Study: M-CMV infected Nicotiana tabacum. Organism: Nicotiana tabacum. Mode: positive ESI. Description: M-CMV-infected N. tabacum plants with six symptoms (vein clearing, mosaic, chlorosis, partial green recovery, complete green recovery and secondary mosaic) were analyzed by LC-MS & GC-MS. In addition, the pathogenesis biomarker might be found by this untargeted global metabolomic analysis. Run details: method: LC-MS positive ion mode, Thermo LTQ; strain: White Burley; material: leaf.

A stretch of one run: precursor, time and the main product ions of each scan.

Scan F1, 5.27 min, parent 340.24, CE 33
177.15|43, 203.15|99, 229.33|56, 243.20|167, 261.26|374, 269.26|135, 287.30|603, 304.33|220, 305.25|104, 322.21|999

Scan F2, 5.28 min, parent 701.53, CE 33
395.19|85, 497.41|999, 498.35|225, 599.42|39, 683.23|36

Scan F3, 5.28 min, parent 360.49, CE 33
163.08|69, 297.33|152, 301.30|501, 302.30|108, 317.21|45, 327.23|35, 341.41|146, 342.35|211, 342.98|999, 344.33|38

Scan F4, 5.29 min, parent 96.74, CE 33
95.92|999, 96.88|222

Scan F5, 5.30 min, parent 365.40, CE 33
243.07|999, 244.16|149, 315.03|21, 319.33|58, 320.22|26, 332.20|21, 333.26|44, 346.62|28, 347.52|57, 348.47|30

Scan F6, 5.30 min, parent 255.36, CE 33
130.09|999, 131.11|57, 155.97|122

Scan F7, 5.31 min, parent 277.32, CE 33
120.95|250, 135.14|531, 148.45|323, 149.15|647, 163.12|257, 195.16|196, 233.20|366, 235.20|335, 241.46|252, 259.16|999

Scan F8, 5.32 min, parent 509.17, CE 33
203.16|30, 255.30|999, 259.01|21, 347.32|21

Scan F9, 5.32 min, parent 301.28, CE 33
171.00|96, 245.06|999, 246.13|122, 255.20|52, 283.26|80

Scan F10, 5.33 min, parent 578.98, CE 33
301.20|999, 509.52|57, 510.57|25

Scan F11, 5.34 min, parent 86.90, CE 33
86.04|42, 86.93|999

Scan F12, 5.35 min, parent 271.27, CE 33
147.12|331, 149.01|290, 161.07|342, 175.25|360, 187.18|333, 189.30|297, 201.23|579, 215.16|999, 229.22|352, 253.06|416

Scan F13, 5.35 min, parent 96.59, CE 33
95.84|999, 96.98|234

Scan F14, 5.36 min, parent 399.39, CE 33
198.93|280, 299.22|999, 300.18|36

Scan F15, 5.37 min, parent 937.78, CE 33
497.60|61, 519.51|68, 653.59|74, 655.69|32, 659.52|999, 660.63|276, 681.56|941, 682.60|276, 775.71|114, 776.82|42

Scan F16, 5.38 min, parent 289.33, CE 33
133.08|31, 135.10|35, 161.08|32, 201.13|31, 205.32|25, 215.22|55, 229.29|28, 231.34|175, 245.31|59, 271.26|999

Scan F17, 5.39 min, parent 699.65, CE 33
365.13|56, 421.32|31, 537.42|999, 538.55|266

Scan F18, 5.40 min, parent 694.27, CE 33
353.49|349, 497.65|447, 515.23|250, 625.02|239, 637.72|219, 647.67|273, 657.65|234, 661.65|789, 663.66|999, 677.79|245

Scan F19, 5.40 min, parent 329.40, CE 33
311.29|999, 312.32|185

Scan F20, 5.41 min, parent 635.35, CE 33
329.28|999

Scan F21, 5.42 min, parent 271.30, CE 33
147.18|376, 159.09|257, 161.03|337, 163.13|229, 173.08|342, 175.11|227, 187.25|386, 201.13|535, 215.17|999, 229.32|333

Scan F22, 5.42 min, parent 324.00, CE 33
100.02|214, 221.29|143, 261.15|166, 287.50|201, 288.49|210, 291.07|508, 305.22|999, 306.39|871, 307.29|244, 308.84|147

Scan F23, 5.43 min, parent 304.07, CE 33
111.05|24, 199.03|217, 286.07|56, 286.79|999

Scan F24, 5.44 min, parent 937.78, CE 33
497.55|51, 519.51|60, 520.46|21, 659.66|624, 660.70|166, 681.47|999, 682.64|280, 775.78|79, 776.74|39

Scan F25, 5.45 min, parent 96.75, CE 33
95.91|999, 96.93|275

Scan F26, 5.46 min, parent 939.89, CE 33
497.55|26, 519.52|39, 659.55|540, 660.58|320, 661.52|82, 681.62|999, 682.64|626, 683.60|156, 775.84|63, 776.76|72

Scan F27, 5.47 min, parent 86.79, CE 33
54.93|2, 68.99|1, 86.86|999

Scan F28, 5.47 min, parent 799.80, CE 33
519.50|852, 520.47|219, 521.50|999, 522.60|229

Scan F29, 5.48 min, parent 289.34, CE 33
133.13|55, 135.15|48, 161.07|50, 179.25|41, 201.17|50, 215.13|83, 231.22|217, 233.23|45, 245.29|83, 271.35|999

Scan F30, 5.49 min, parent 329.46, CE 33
187.27|33, 251.18|23, 269.21|29, 282.45|49, 293.38|37, 310.28|76, 311.43|999, 312.44|180

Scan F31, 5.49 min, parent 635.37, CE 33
329.41|999

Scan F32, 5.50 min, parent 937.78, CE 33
497.43|41, 519.53|73, 659.64|454, 660.61|116, 681.54|999, 682.54|304, 775.74|96, 776.78|36

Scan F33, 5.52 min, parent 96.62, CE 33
95.89|999, 96.91|139

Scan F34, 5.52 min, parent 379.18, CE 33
250.15|999, 361.87|997

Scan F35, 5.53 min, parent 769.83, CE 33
491.50|999, 492.48|203, 519.39|413, 520.43|100

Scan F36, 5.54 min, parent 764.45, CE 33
307.43|37, 335.48|57, 475.65|24, 493.52|43, 567.70|173, 585.55|999, 729.47|55

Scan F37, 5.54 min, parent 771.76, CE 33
491.49|999, 492.49|320, 493.49|56, 519.56|378, 520.50|136, 521.57|28

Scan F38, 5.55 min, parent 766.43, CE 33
307.19|44, 335.38|55, 493.56|30, 567.59|148, 568.63|70, 585.63|999, 586.61|458, 729.61|54, 730.63|31

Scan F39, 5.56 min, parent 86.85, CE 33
85.94|43, 86.93|999

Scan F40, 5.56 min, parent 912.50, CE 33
283.29|137, 287.17|119, 595.63|92, 655.78|82, 875.89|999, 876.89|966, 877.90|984, 892.76|68, 893.68|185, 894.68|99

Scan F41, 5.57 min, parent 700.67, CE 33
333.39|310, 357.30|505, 369.59|101, 370.57|143, 429.28|999, 430.36|167, 667.57|154, 681.39|198, 682.54|162, 683.47|513

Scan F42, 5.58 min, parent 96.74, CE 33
95.89|999, 96.88|178

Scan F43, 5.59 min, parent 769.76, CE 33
491.34|999, 492.51|209, 519.53|406, 520.55|85

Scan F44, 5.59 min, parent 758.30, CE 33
249.10|116, 265.13|114, 267.05|89, 281.05|999, 282.04|145, 298.82|368, 341.16|190, 415.10|117, 429.18|341, 503.06|390

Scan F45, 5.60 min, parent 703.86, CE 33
333.30|44, 335.35|999, 336.36|164, 541.58|34, 685.41|236, 686.48|27

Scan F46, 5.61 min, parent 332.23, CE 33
269.35|33, 313.41|77, 315.16|999

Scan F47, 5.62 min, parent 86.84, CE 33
86.06|61, 86.96|999

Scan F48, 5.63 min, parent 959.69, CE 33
519.55|80, 520.56|22, 681.58|999, 682.57|281, 797.72|56, 798.79|26

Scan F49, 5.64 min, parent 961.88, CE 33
519.55|48, 520.58|23, 681.58|999, 682.56|437, 683.59|95, 797.75|45, 798.75|31

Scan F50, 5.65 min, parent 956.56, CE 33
335.34|66, 337.46|35, 503.60|36, 521.65|33, 595.75|149, 596.64|60, 613.62|999, 614.67|414, 757.45|77, 758.53|26

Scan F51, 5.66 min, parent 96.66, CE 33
95.85|999, 97.01|199

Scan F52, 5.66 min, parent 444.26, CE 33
207.22|189, 218.99|182, 261.39|999, 307.61|152, 319.24|257, 367.99|149, 399.58|175, 402.56|262, 425.47|400, 427.38|392

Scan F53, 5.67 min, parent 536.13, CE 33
221.14|22, 281.18|999, 297.10|25, 297.98|20, 298.71|354, 415.24|48, 503.14|769, 518.32|73, 519.02|927

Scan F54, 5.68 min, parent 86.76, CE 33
54.89|2, 69.00|1, 86.82|999

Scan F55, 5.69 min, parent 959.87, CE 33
519.52|74, 681.58|999, 682.58|283, 797.74|63, 798.69|25

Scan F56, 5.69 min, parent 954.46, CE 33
595.64|165, 613.66|999, 671.79|102, 673.87|250, 674.66|318, 675.66|130, 681.48|278, 682.60|610, 683.50|190, 790.83|96

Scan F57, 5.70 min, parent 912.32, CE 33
283.30|61, 287.18|117, 613.82|55, 629.66|86, 654.83|64, 655.79|116, 656.78|54, 875.86|999, 876.95|335, 893.47|167

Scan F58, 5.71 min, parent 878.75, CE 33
521.66|205, 577.63|999, 578.61|302, 579.75|258, 595.81|649, 597.80|606, 603.75|480, 604.76|178, 605.86|461, 859.82|308

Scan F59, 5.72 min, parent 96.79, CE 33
95.92|999, 97.01|216

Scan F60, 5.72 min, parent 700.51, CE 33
333.25|999, 357.43|194, 369.50|179, 370.50|138, 429.36|399, 646.78|80, 664.50|188, 669.69|105, 681.24|101, 683.39|344

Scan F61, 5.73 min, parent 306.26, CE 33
123.04|30, 179.10|66, 205.13|71, 215.24|132, 231.26|44, 233.14|239, 261.14|38, 271.24|358, 287.95|72, 289.25|999

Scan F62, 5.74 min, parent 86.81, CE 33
85.97|49, 86.90|999

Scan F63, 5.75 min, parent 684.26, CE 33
251.14|32, 267.05|35, 268.97|45, 325.06|87, 341.12|475, 355.20|195, 357.98|40, 358.77|199, 429.18|999, 430.22|32

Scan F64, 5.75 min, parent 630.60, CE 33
259.26|21, 262.28|52, 333.30|56, 335.37|187, 337.36|70, 503.49|29, 521.55|32, 539.66|22, 595.67|197, 613.57|999

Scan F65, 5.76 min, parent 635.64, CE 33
266.39|31, 301.37|376, 302.48|54, 335.31|305, 353.45|47, 357.37|999, 358.46|91, 616.84|86, 617.78|77, 618.80|26

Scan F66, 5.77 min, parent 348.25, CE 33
331.13|999

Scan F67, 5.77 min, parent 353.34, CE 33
116.01|189, 210.19|221, 217.09|597, 227.00|397, 247.48|727, 275.22|222, 279.05|361, 317.44|558, 334.18|514, 335.35|999

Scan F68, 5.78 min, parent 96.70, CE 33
95.82|999, 96.92|191

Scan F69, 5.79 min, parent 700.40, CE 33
333.29|999, 357.62|221, 369.51|163, 370.44|159, 429.36|663, 430.42|149, 664.54|160, 681.73|120, 682.72|104, 683.45|483

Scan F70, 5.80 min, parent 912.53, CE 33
287.10|137, 335.38|104, 629.67|116, 655.79|117, 656.91|109, 657.63|345, 659.57|191, 875.78|999, 876.84|547, 893.78|167

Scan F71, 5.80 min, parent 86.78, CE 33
69.10|1, 86.84|999

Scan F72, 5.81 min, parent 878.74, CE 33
508.60|148, 577.76|999, 578.73|274, 595.77|301, 596.87|295, 597.81|293, 603.60|501, 604.70|350, 605.70|222, 859.99|273

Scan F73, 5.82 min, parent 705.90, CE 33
335.21|999, 336.30|688, 337.32|138, 453.58|64, 659.73|62, 660.92|23, 687.14|48, 687.87|26

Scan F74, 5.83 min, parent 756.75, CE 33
386.58|480, 387.56|289, 478.61|356, 496.54|487, 497.59|274, 500.49|592, 527.78|284, 619.29|286, 687.52|286, 738.28|999

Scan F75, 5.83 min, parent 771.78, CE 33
491.42|40, 493.49|999, 494.45|210, 519.50|524, 520.41|117, 521.46|21

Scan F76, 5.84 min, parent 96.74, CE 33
95.89|999, 96.85|167

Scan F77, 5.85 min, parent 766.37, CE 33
482.54|999, 483.54|169, 492.55|88, 510.55|139, 584.86|190, 587.59|231, 602.85|284, 603.83|73, 746.90|351, 747.79|106

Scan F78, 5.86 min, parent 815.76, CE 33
519.47|999, 520.50|536, 521.52|130, 535.49|627, 536.56|427, 738.76|58, 754.65|72, 795.76|83, 796.90|92, 797.87|521

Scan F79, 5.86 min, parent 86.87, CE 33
85.89|42, 86.87|999

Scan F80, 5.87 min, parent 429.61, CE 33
148.96|61, 163.08|197, 165.05|999, 166.13|82, 175.05|77, 191.05|67, 205.09|225, 219.25|81, 401.51|168, 411.52|168

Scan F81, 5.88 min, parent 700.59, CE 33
331.24|21, 333.39|295, 357.30|141, 370.25|22, 374.98|32, 385.11|33, 429.37|359, 430.47|38, 681.47|133, 683.41|999

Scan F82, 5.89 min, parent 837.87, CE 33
654.78|86, 655.94|48, 778.67|999, 779.72|400

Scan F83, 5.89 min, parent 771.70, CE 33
491.50|999, 492.58|295, 493.48|728, 494.55|163, 519.55|427, 520.55|85, 521.51|395, 522.67|97, 573.64|162, 591.66|169

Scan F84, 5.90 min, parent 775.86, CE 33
493.47|636, 494.41|164, 495.47|999, 496.43|227, 521.54|429, 522.62|128, 523.56|217, 524.67|62

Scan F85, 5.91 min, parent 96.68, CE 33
95.88|999, 96.99|185

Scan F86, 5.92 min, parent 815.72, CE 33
519.52|112, 520.39|41, 521.48|31, 535.64|120, 536.65|37, 738.55|61, 754.78|63, 779.49|25, 792.01|37, 797.76|999

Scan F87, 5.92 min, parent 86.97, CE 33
85.94|40, 86.92|999

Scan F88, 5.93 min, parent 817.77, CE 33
519.37|22, 738.89|56, 739.66|65, 785.69|27, 797.74|999, 798.80|443, 800.04|58

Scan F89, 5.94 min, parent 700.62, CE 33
333.45|100, 357.37|186, 358.39|29, 375.57|24, 429.40|281, 430.51|58, 664.56|25, 681.58|70, 682.37|77, 683.46|999

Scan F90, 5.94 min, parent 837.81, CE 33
654.78|97, 655.84|42, 778.72|999, 779.76|320

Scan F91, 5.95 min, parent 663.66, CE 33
495.37|86, 551.40|596, 552.44|44, 607.55|999, 608.48|71

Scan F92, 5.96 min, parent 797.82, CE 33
519.56|999, 520.50|223

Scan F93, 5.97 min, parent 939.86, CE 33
405.40|36, 497.57|69, 521.43|74, 659.56|999, 660.63|256, 683.62|919, 684.62|254, 777.90|107, 778.85|44, 903.90|24

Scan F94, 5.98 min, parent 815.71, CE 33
477.38|22, 485.43|20, 520.41|58, 528.86|23, 685.53|30, 739.03|82, 779.88|65, 781.05|62, 797.27|167, 797.90|999

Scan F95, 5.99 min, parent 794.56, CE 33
333.36|25, 335.42|69, 336.40|38, 337.48|21, 595.61|68, 596.68|129, 613.74|462, 614.70|999, 757.66|26, 758.61|49

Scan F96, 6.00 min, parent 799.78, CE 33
519.40|676, 520.42|999, 521.47|187

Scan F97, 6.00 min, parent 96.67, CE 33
95.89|999, 96.85|200

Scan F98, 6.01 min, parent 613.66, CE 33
335.37|136, 337.43|129, 489.46|113, 503.62|163, 521.62|442, 522.73|113, 539.54|237, 577.57|73, 595.55|999, 596.67|246

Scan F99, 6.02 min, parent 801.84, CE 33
519.58|92, 520.57|366, 521.65|999, 522.56|484, 523.48|43, 783.76|195

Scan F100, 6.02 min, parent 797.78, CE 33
519.44|999, 520.42|226
